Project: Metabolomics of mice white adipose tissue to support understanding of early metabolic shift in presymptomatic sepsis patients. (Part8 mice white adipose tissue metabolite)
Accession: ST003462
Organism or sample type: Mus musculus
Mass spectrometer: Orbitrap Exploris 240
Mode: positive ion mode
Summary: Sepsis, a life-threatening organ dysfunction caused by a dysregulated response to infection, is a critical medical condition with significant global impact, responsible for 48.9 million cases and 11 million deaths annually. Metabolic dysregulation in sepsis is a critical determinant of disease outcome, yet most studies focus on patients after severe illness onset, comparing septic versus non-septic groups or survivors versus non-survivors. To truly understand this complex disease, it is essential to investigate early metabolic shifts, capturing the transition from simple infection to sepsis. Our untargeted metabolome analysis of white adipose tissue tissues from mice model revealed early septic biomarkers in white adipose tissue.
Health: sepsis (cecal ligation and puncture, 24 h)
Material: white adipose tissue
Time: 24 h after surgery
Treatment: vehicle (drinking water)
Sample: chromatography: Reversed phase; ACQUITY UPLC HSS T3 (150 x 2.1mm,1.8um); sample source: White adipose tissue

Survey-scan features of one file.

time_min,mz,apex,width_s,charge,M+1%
1.16,172.992,1.3e5,14,-,-
1.16,198.053,1.2e5,3,-,-
1.16,296.134,1.1e5,3,-,-
1.16,212.087,1.0e5,3,-,-
1.16,283.998,8.2e4,3,-,-
1.19,169.058,3.0e5,3,-,-
1.19,69.045,2.9e5,5,-,-
1.20,74.060,6.2e5,3,-,-
1.20,132.066,1.9e5,3,-,-
1.21,102.091,7.9e5,3,-,-
1.21,247.057,1.7e5,4,-,-
1.22,105.110,8.5e5,3,-,-
1.22,358.035,7.0e5,3,-,-
1.22,605.108,6.9e5,3,-,-
1.22,285.070,5.0e5,3,-,-
1.22,124.998,3.4e5,3,-,-
1.22,71.073,2.7e5,3,-,-
1.22,357.027,2.7e5,3,-,-
1.22,90.972,1.1e5,6,-,-
1.23,153.092,7.2e5,3,-,-
1.23,102.055,4.5e5,5,-,-
1.23,155.010,2.1e5,4,-,-
1.23,140.143,1.9e5,3,-,-
1.23,135.081,1.8e5,3,-,-
1.23,163.060,1.4e5,6,-,-
1.23,76.076,1.2e5,3,-,-
1.24,104.070,7.4e5,5,-,-
1.24,106.086,2.1e5,3,-,-
1.24,86.060,1.3e5,7,-,-
1.24,146.938,8.7e4,4,-,-
1.25,160.097,2.4e5,3,-,-
1.26,141.999,1.5e5,3,-,-
1.26,90.091,1.2e5,5,-,-
1.26,127.039,8.6e4,7,-,-
1.27,227.114,4.8e5,3,-,-
1.27,243.183,4.4e5,3,-,-
1.29,203.086,5.4e5,5,-,-
1.29,310.113,5.2e5,3,-,-
1.29,245.180,1.4e5,3,-,-
1.29,145.050,9.3e4,6,-,-
